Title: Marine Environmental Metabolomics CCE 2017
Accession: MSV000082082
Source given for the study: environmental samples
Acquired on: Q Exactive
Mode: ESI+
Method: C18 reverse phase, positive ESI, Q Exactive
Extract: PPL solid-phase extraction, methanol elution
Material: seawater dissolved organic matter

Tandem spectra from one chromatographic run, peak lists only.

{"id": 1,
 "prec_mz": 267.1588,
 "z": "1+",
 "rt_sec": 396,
 "msms": [[81.0701, 13], [93.0700, 30], [95.0856, 19], [99.0805, 15], [105.0699, 14], [107.0854, 13], [109.0649, 20], [109.1013, 52], [111.0442, 100], [119.0857, 17], [121.1013, 27], [133.1013, 16], [135.1168, 14], [145.1014, 28], [147.0806, 13], [147.1169, 16], [161.1329, 22], [163.1121, 19], [173.0963, 44], [181.1225, 28], [189.1277, 34], [191.1067, 36], [207.1382, 37], [209.1174, 84], [213.1279, 12], [231.1383, 16], [249.1486, 46], [267.1599, 24]]}

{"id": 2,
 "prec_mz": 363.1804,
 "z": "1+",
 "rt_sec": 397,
 "msms": [[105.0700, 13], [107.0856, 13], [157.1013, 11], [159.1174, 12], [171.1170, 12], [173.0965, 12], [185.1328, 13], [187.1116, 12], [197.1331, 12], [211.1126, 11], [211.1478, 13], [215.1072, 12], [239.1434, 11], [243.1388, 12], [253.1591, 14], [257.1533, 20], [271.1328, 13], [271.1694, 22], [281.1537, 21], [285.1478, 14], [299.1639, 37], [303.1590, 14], [317.1747, 32], [327.1593, 22], [345.1331, 16], [345.1706, 56], [345.2076, 11], [363.1800, 100]]}

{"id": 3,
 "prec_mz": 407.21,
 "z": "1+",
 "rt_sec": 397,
 "msms": [[93.0700, 26], [95.0492, 30], [95.0855, 26], [107.0856, 35], [109.0649, 26], [119.0856, 34], [121.1012, 31], [133.1013, 29], [145.1018, 34], [149.0964, 27], [159.1172, 28], [171.1168, 36], [269.1531, 27], [297.1483, 35], [297.1841, 37], [315.1585, 35], [325.1432, 31], [325.1793, 37], [343.1575, 59], [343.1874, 57], [353.1758, 29], [361.1646, 37], [361.2016, 33], [371.1473, 33], [371.1863, 66], [389.1537, 67], [389.2027, 74], [407.2075, 100]]}

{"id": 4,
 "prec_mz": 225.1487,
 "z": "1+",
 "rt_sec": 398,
 "msms": [[81.0701, 6], [83.0494, 3], [83.0857, 4], [85.0286, 100], [95.0856, 6], [107.0856, 39], [109.0649, 4], [121.1013, 40], [123.1169, 29], [125.0962, 39], [139.1118, 28], [149.0963, 20], [165.1276, 4], [167.1068, 40], [183.1382, 21], [207.1382, 6], [225.1487, 57]]}

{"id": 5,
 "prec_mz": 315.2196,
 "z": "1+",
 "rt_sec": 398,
 "msms": [[84.0809, 100], [86.0967, 5], [98.0966, 4], [107.0856, 3], [269.1540, 5], [279.2419, 4], [297.1491, 5], [315.2202, 74]]}

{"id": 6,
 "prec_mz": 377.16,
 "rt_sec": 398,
 "msms": [[81.0703, 12], [93.0700, 14], [95.0857, 11], [105.0699, 13], [107.0855, 15], [109.1010, 12], [119.0856, 13], [121.1012, 11], [133.1010, 11], [157.1011, 12], [159.1177, 13], [171.1172, 11], [183.1166, 11], [197.1328, 13], [225.1281, 13], [229.1223, 11], [271.1333, 11], [285.1480, 14], [299.1637, 12], [313.1428, 22], [313.1795, 23], [331.1542, 22], [331.1904, 15], [341.1379, 14], [341.1758, 20], [359.1482, 30], [359.1857, 31], [377.1573, 100]]}

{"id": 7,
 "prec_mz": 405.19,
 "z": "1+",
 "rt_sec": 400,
 "msms": [[95.0857, 9], [107.0856, 10], [109.0651, 9], [109.1014, 12], [119.0858, 11], [133.1013, 9], [135.0805, 12], [147.0806, 10], [151.0756, 10], [161.0960, 9], [173.0965, 10], [185.1325, 10], [187.1119, 9], [189.0916, 10], [253.1588, 9], [257.1537, 9], [281.1537, 13], [295.1688, 17], [299.1638, 9], [313.1794, 14], [323.1641, 15], [341.1751, 28], [345.1693, 10], [359.1859, 20], [369.1701, 17], [387.1418, 10], [387.1809, 35], [405.1897, 100]]}

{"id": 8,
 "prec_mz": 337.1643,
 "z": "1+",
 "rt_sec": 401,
 "msms": [[89.0600, 22], [107.0858, 24], [109.0647, 19], [121.1013, 22], [133.1012, 26], [145.1017, 22], [147.0802, 18], [157.1016, 23], [159.1168, 25], [161.0966, 18], [171.1171, 19], [173.1319, 20], [185.1328, 30], [213.1267, 18], [217.1230, 23], [227.1437, 31], [231.1383, 33], [245.1540, 46], [255.1384, 31], [259.1330, 28], [273.1486, 85], [277.1434, 19], [291.1590, 56], [301.1429, 47], [301.1791, 18], [319.1540, 94], [319.1897, 20], [337.1633, 100]]}

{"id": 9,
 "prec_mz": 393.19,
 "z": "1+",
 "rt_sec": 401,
 "msms": [[83.0494, 21], [93.0702, 20], [95.0856, 24], [107.0856, 24], [109.0649, 20], [133.1014, 22], [157.1016, 20], [159.1170, 18], [171.1169, 21], [173.0966, 22], [187.1120, 24], [203.1068, 18], [227.1433, 19], [243.1381, 21], [269.1542, 23], [283.1684, 28], [287.1638, 21], [301.1430, 23], [301.1795, 24], [311.1637, 35], [315.1593, 25], [329.1380, 32], [329.1752, 66], [347.1886, 30], [357.1702, 53], [375.1380, 29], [375.1803, 64], [393.1902, 100]]}

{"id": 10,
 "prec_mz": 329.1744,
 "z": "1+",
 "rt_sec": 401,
 "msms": [[81.0700, 5], [105.0700, 4], [109.0649, 4], [149.0601, 10], [159.1172, 15], [171.1169, 4], [177.0547, 5], [183.1169, 4], [185.0962, 4], [187.1120, 4], [189.0913, 4], [195.1171, 4], [199.1121, 5], [203.1067, 9], [213.0913, 6], [227.1066, 6], [229.1224, 4], [231.1017, 4], [243.1005, 5], [255.1008, 5], [265.1585, 4], [269.1538, 35], [270.2067, 5], [273.1122, 24], [283.1693, 8], [311.1284, 4], [311.1638, 16], [329.1743, 100]]}

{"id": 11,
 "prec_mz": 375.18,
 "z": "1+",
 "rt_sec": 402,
 "msms": [[81.0700, 9], [93.0699, 8], [107.0855, 8], [109.1012, 8], [119.0855, 11], [121.1012, 7], [133.1010, 7], [135.0808, 6], [145.1012, 9], [157.1012, 8], [171.1168, 8], [173.0963, 6], [195.1170, 7], [241.1220, 6], [251.1431, 8], [255.1384, 7], [269.1526, 12], [283.1326, 7], [283.1688, 12], [297.1475, 6], [311.1639, 15], [315.1596, 7], [329.1746, 16], [339.1587, 11], [357.1308, 8], [357.1694, 26], [357.2075, 11], [375.1791, 100]]}

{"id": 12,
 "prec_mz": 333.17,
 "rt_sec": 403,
 "msms": [[93.0700, 14], [107.0856, 16], [109.0649, 12], [119.0856, 14], [135.0804, 13], [157.1015, 16], [159.1172, 17], [171.1167, 16], [185.1322, 12], [187.1122, 13], [197.1322, 14], [213.1275, 19], [215.1065, 11], [227.1439, 17], [241.1214, 12], [241.1589, 15], [255.1376, 13], [259.1686, 12], [269.1189, 16], [269.1539, 29], [273.1488, 14], [287.1274, 13], [287.1641, 55], [297.1479, 21], [315.1218, 14], [315.1588, 39], [315.1958, 12], [333.1691, 100]]}

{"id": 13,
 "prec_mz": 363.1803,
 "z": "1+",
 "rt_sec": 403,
 "msms": [[107.0855, 12], [109.0648, 12], [119.0856, 11], [121.1012, 10], [133.1012, 11], [157.1016, 11], [159.1174, 10], [161.0960, 11], [171.1170, 13], [183.1167, 10], [211.1494, 11], [215.1072, 11], [239.1441, 12], [243.1375, 13], [253.1574, 11], [257.1537, 17], [271.1693, 20], [281.1535, 17], [285.1487, 25], [299.1276, 11], [299.1639, 33], [303.1588, 24], [317.1383, 13], [317.1749, 24], [327.1593, 29], [345.1323, 16], [345.1695, 72], [363.1797, 100]]}

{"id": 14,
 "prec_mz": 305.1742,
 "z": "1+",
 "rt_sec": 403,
 "msms": [[93.0699, 16], [107.0858, 20], [109.0652, 21], [119.0855, 18], [133.1011, 18], [145.1013, 23], [149.0962, 21], [157.1015, 21], [159.1167, 22], [161.0962, 20], [165.0550, 48], [171.1167, 21], [173.1324, 17], [175.1123, 16], [187.1122, 18], [199.1478, 18], [201.1278, 16], [203.1075, 22], [213.1270, 18], [227.1424, 16], [241.1586, 23], [245.1535, 30], [259.1321, 27], [259.1688, 35], [269.1535, 27], [287.1287, 28], [287.1642, 79], [305.1742, 100]]}

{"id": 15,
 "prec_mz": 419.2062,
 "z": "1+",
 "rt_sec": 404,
 "msms": [[81.0701, 17], [83.0492, 17], [93.0701, 23], [95.0494, 18], [107.0857, 23], [119.0858, 20], [121.1015, 16], [159.1171, 17], [173.0965, 17], [187.1120, 18], [211.1120, 19], [253.1224, 19], [267.1388, 19], [309.1483, 21], [313.1785, 18], [327.1593, 20], [337.1436, 17], [337.1805, 30], [341.1761, 20], [355.1546, 19], [355.1941, 32], [373.1640, 22], [373.2017, 18], [383.1475, 17], [383.1881, 30], [401.1495, 41], [401.2025, 41], [419.2094, 100]]}

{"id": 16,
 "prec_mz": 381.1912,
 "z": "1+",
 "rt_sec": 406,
 "msms": [[81.0701, 35], [95.0858, 35], [105.0702, 38], [107.0857, 40], [109.0649, 35], [119.0856, 46], [133.1014, 44], [145.1016, 38], [157.1019, 33], [159.1173, 37], [171.1172, 42], [243.1384, 37], [257.1515, 45], [271.1684, 48], [275.1637, 40], [285.1490, 38], [299.1645, 92], [303.1597, 45], [317.1386, 39], [317.1755, 87], [321.1708, 36], [327.1605, 40], [335.1870, 43], [340.0909, 41], [345.1708, 99], [363.1433, 45], [363.1826, 100], [381.1885, 67]]}

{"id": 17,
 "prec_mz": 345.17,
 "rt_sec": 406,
 "msms": [[105.0703, 4], [107.0856, 5], [119.0859, 4], [121.0648, 4], [145.1015, 5], [157.1014, 4], [159.1169, 4], [169.1010, 4], [171.1172, 4], [177.0915, 3], [183.1174, 4], [197.1333, 4], [211.1487, 4], [239.1064, 4], [239.1439, 5], [253.1590, 6], [267.1383, 4], [271.1693, 4], [281.1178, 4], [281.1536, 8], [285.1487, 11], [287.1260, 4], [299.1639, 15], [309.1479, 7], [327.1222, 4], [327.1591, 32], [327.1953, 5], [345.1687, 100]]}

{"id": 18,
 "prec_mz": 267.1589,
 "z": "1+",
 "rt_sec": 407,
 "msms": [[81.0701, 18], [95.0855, 17], [107.0859, 19], [109.1014, 49], [111.0442, 26], [119.0856, 26], [121.1013, 20], [123.0805, 21], [133.1014, 20], [145.1015, 22], [147.0807, 20], [147.1166, 18], [151.0756, 100], [161.0961, 21], [161.1326, 22], [165.0913, 18], [175.1119, 17], [189.1275, 54], [193.0864, 58], [203.1436, 22], [207.1377, 23], [209.1176, 23], [211.0967, 32], [221.1531, 18], [231.1381, 30], [249.1121, 16], [249.1487, 85], [267.1587, 84]]}

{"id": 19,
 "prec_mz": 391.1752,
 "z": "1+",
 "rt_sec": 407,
 "msms": [[105.0699, 6], [107.0859, 9], [109.0649, 7], [119.0854, 8], [149.0236, 100], [167.0343, 9], [171.1170, 7], [211.1485, 7], [215.1072, 6], [243.1385, 7], [253.1584, 8], [257.1527, 7], [267.1374, 7], [281.1542, 8], [299.1646, 7], [309.1483, 8], [309.1844, 9], [327.1589, 15], [327.1961, 10], [329.1735, 8], [331.1540, 6], [345.1701, 20], [345.2077, 7], [355.1548, 9], [355.1909, 11], [373.1625, 23], [373.2061, 15], [391.1735, 77]]}

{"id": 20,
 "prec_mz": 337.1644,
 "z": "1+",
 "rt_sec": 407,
 "msms": [[107.0858, 20], [121.1010, 19], [133.1017, 20], [145.1011, 19], [157.1009, 17], [159.1169, 24], [171.1172, 25], [173.1328, 18], [175.1119, 22], [177.0913, 17], [185.1329, 27], [189.1277, 20], [213.1280, 22], [217.1220, 23], [227.1433, 22], [229.1585, 17], [231.1387, 30], [245.1536, 44], [255.1384, 29], [259.1325, 26], [273.1488, 67], [273.1847, 22], [291.1594, 44], [301.1435, 49], [301.1797, 24], [319.1541, 92], [319.1910, 34], [337.1636, 100]]}

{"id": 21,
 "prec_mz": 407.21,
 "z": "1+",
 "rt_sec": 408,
 "msms": [[81.0700, 20], [107.0856, 19], [109.0648, 19], [109.1014, 17], [119.0857, 19], [121.1014, 20], [145.1013, 20], [161.0961, 18], [171.1171, 18], [173.0963, 18], [185.1332, 17], [283.1319, 17], [283.1692, 19], [297.1479, 18], [297.1837, 19], [301.1429, 18], [315.1577, 18], [325.1790, 27], [343.1587, 32], [343.1865, 32], [347.1843, 17], [353.1740, 18], [361.1639, 26], [361.2028, 18], [371.1861, 41], [389.1516, 38], [389.2017, 44], [407.2061, 100]]}

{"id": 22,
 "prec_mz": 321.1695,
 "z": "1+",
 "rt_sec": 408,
 "msms": [[107.0853, 15], [119.0858, 15], [121.1011, 14], [133.1012, 13], [145.1017, 11], [149.0957, 12], [157.1008, 12], [159.0804, 12], [159.1168, 14], [161.0962, 12], [171.1170, 14], [173.0961, 12], [173.1328, 13], [175.1120, 15], [187.1117, 13], [201.1267, 13], [211.1481, 11], [215.1429, 12], [229.1591, 16], [243.1379, 20], [257.1537, 41], [261.1481, 19], [275.1282, 13], [275.1642, 41], [285.1484, 31], [303.1221, 14], [303.1588, 63], [321.1693, 100]]}

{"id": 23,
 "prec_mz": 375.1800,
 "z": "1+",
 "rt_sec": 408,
 "msms": [[81.0701, 7], [83.0493, 6], [93.0701, 7], [95.0855, 6], [105.0701, 6], [107.0854, 8], [109.0649, 7], [119.0855, 6], [121.1014, 9], [133.1011, 7], [135.0805, 6], [145.1012, 8], [157.1014, 7], [159.1171, 6], [171.1168, 6], [269.1533, 8], [283.1692, 13], [293.1539, 7], [297.1486, 7], [311.1638, 15], [311.2000, 6], [315.1590, 7], [329.1750, 16], [339.1602, 13], [357.1319, 7], [357.1696, 24], [357.2073, 10], [375.1790, 100]]}

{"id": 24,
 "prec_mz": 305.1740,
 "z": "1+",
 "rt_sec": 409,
 "msms": [[95.0856, 10], [107.0857, 10], [109.0650, 11], [133.1013, 11], [145.1014, 10], [151.0759, 10], [157.1012, 15], [159.1168, 15], [161.0963, 10], [171.1170, 15], [175.1119, 13], [185.1332, 11], [189.0907, 13], [199.1124, 9], [203.1071, 10], [213.1272, 10], [217.1226, 9], [227.1430, 12], [231.1375, 10], [241.1227, 11], [241.1588, 15], [245.1530, 19], [259.1330, 17], [259.1686, 22], [269.1535, 15], [287.1313, 16], [287.1642, 43], [305.1742, 100]]}

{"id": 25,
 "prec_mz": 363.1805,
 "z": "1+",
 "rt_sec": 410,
 "msms": [[107.0857, 11], [109.0650, 10], [119.0859, 11], [121.1013, 11], [133.1013, 10], [145.1013, 12], [157.1011, 12], [171.1174, 10], [183.1170, 11], [185.1333, 10], [187.1118, 10], [211.1474, 11], [229.1233, 10], [239.1437, 10], [243.1380, 10], [253.1585, 14], [257.1539, 20], [271.1333, 10], [271.1694, 21], [281.1534, 21], [285.1486, 15], [299.1638, 40], [303.1586, 10], [317.1747, 26], [327.1586, 35], [345.1331, 10], [345.1697, 57], [363.1794, 100]]}

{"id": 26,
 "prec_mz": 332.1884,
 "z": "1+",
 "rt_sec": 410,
 "msms": [[93.0700, 3], [102.0914, 6], [107.0857, 3], [114.0374, 3], [127.0578, 8], [141.0737, 4], [150.1281, 4], [167.0892, 15], [169.1048, 33], [184.1157, 22], [186.1312, 10], [198.1492, 13], [202.1262, 30], [230.1214, 3], [248.1317, 100], [270.1884, 9], [296.1679, 13], [314.1797, 4], [332.1880, 11]]}

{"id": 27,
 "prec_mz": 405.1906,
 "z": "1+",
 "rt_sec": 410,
 "msms": [[105.0700, 8], [107.0856, 13], [109.0650, 9], [119.0859, 8], [121.1015, 8], [133.1014, 10], [135.0808, 8], [145.1013, 9], [157.1014, 11], [161.0969, 8], [171.1174, 10], [187.1125, 11], [225.1278, 10], [281.1540, 9], [295.1691, 12], [299.1642, 9], [313.1795, 11], [323.1647, 17], [327.1581, 8], [341.1376, 9], [341.1758, 26], [341.2113, 8], [345.1713, 11], [359.1867, 19], [369.1658, 18], [369.2080, 8], [387.1800, 35], [405.1897, 100]]}

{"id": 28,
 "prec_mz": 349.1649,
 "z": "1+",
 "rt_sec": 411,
 "msms": [[81.0700, 13], [95.0856, 13], [107.0854, 14], [119.0855, 11], [145.1015, 15], [157.1013, 13], [159.1172, 13], [161.0964, 12], [171.1168, 19], [183.1164, 11], [185.1325, 12], [197.1331, 12], [229.1217, 12], [239.1440, 12], [243.1383, 19], [257.1541, 25], [267.1382, 18], [271.1339, 15], [271.1684, 13], [285.1483, 37], [285.1845, 16], [289.1790, 12], [303.1584, 33], [313.1431, 20], [313.1794, 15], [331.1538, 55], [331.1906, 32], [349.1633, 100]]}

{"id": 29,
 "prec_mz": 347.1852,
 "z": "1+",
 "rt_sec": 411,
 "msms": [[107.0857, 9], [119.0857, 10], [133.1014, 8], [145.1014, 8], [157.1011, 8], [159.1173, 9], [171.1169, 9], [173.0965, 8], [185.1320, 8], [187.1112, 8], [197.1327, 9], [213.1265, 9], [227.1426, 9], [241.1201, 8], [241.1587, 9], [255.1370, 11], [255.1744, 14], [265.1586, 8], [269.1536, 14], [283.1074, 9], [283.1689, 34], [287.1641, 15], [301.1432, 13], [301.1797, 28], [311.1637, 14], [329.1381, 14], [329.1744, 41], [347.1844, 100]]}

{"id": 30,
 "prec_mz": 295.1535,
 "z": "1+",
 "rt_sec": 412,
 "msms": [[93.0698, 15], [97.0285, 33], [105.0700, 14], [111.0441, 33], [119.0856, 22], [121.1013, 100], [129.0546, 22], [133.1012, 16], [145.1016, 19], [157.0497, 18], [161.1327, 37], [163.1123, 18], [171.1167, 16], [173.0961, 29], [175.1118, 27], [181.1227, 18], [185.1325, 17], [189.1275, 36], [191.1069, 46], [203.1427, 13], [207.1379, 31], [213.1276, 31], [217.1228, 19], [231.1382, 92], [249.1478, 32], [259.1327, 71], [277.1432, 79], [295.1525, 48]]}
